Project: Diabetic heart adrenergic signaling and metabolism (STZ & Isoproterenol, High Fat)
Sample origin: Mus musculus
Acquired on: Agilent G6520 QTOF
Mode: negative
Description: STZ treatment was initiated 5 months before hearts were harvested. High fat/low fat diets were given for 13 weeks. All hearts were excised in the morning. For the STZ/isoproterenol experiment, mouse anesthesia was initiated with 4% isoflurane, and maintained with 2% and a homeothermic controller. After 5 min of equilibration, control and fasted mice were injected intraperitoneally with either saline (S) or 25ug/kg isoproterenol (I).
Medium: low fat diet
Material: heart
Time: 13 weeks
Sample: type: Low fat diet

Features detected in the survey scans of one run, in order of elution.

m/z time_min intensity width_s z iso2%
318.965 3.13 1.3e3 9 - -
485.255 3.13 1.1e3 14 - -
233.060 3.13 8.2e2 14 - -
411.220 3.13 8.0e2 5 - -
556.277 3.15 1.9e3 15 1 -
848.563 3.15 1.5e3 30 - -
598.199 3.15 1.5e3 13 - -
602.291 3.15 1.4e3 24 - -
426.947 3.15 1.2e3 9 - -
424.223 3.15 1.0e3 9 - -
583.234 3.17 1.2e3 7 - -
824.500 3.17 1.2e3 11 - -
213.113 3.17 1.2e3 10 - -
110.023 3.17 1.0e3 6 - -
269.040 3.17 9.8e2 21 - -
637.184 3.17 7.5e2 31 - -
636.190 3.17 7.4e2 15 - -
349.187 3.18 2.3e3 11 - -
965.962 3.18 1.5e3 84 - -
542.262 3.18 9.9e2 14 - -
289.120 3.18 8.3e2 27 - -
812.500 3.20 1.9e3 57 - -
237.084 3.20 1.1e3 29 - -
849.563 3.20 9.3e2 46 - -
800.512 3.20 8.6e2 6 - -
835.490 3.20 8.4e2 39 - -
328.215 3.20 8.4e2 8 - -
820.543 3.20 8.2e2 19 - -
492.319 3.22 1.8e3 19 - -
788.491 3.22 1.2e3 12 - -
806.483 3.22 1.0e3 18 - -
268.968 3.23 2.6e3 12 - -
912.531 3.23 1.7e3 24 1 82
263.101 3.23 1.1e3 15 - -
569.227 3.23 1.0e3 12 - -
409.213 3.23 8.1e2 9 - -
248.958 3.23 7.8e2 8 - -
743.504 3.25 1.3e3 14 - -
256.047 3.25 7.9e2 23 - -
542.254 3.25 7.5e2 6 - -
460.228 3.25 7.3e2 5 - -
328.169 3.27 1.5e3 5 - -
558.299 3.27 1.4e3 29 - -
168.056 3.27 1.1e3 23 - -
251.117 3.27 1.1e3 10 - -
778.472 3.27 1.0e3 7 - -
383.123 3.28 1.9e3 10 - -
143.036 3.28 1.0e3 16 - -
263.107 3.28 9.1e2 17 - -
208.059 3.28 8.2e2 48 - -
303.193 3.30 1.4e3 8 - -
788.485 3.30 1.3e3 8 - -
289.125 3.30 7.9e2 25 - -
135.039 3.33 1.4e3 25 - -
258.907 3.33 1.0e3 24 - -
151.052 3.33 9.9e2 7 - -
223.068 3.33 9.2e2 25 - -
247.027 3.33 9.0e2 12 - -
369.109 3.35 2.3e3 13 1 55
1140.686 3.35 9.2e2 7 1 -
227.185 3.35 7.7e2 26 - -
532.274 3.35 7.5e2 20 - -
443.110 3.37 2.0e3 60 - -
213.113 3.37 9.5e2 9 - -
241.204 3.37 8.8e2 15 - -
816.483 3.38 1.2e3 15 - -
786.483 3.38 1.1e3 13 1 -
434.219 3.38 8.1e2 14 - -
406.139 3.40 2.7e3 61 - -
391.257 3.40 2.6e3 14 - -
271.090 3.40 1.2e3 21 - -
143.032 3.40 1.2e3 18 - -
418.280 3.40 9.6e2 13 - -
144.092 3.40 7.7e2 15 - -
841.480 3.43 3.3e3 20 1 -
537.353 3.43 1.2e3 18 - -
355.096 3.43 1.0e3 12 - -
146.018 3.43 1.0e3 25 - -
893.528 3.43 9.4e2 40 - -
256.043 3.43 8.9e2 27 - -
300.135 3.43 8.6e2 11 - -
445.347 3.45 3.0e3 24 - -
275.153 3.45 2.7e3 16 1 -
389.244 3.45 1.6e3 13 - -
769.480 3.45 1.6e3 10 - -
858.496 3.45 1.1e3 28 - -
680.587 3.45 9.9e2 35 - -
523.253 3.45 8.5e2 11 - -
285.085 3.47 2.1e3 35 - -
848.566 3.47 1.5e3 15 - -
429.353 3.47 1.2e3 15 1 -
825.474 3.47 1.0e3 16 - -
604.539 3.47 9.6e2 69 - -
289.041 3.47 8.8e2 12 - -
461.340 3.48 2.1e3 22 - -
407.139 3.48 1.1e3 47 - -
399.237 3.48 9.9e2 12 - -
446.336 3.50 1.4e3 13 - -
141.007 3.50 1.2e3 72 - -
136.007 3.50 1.0e3 10 - -
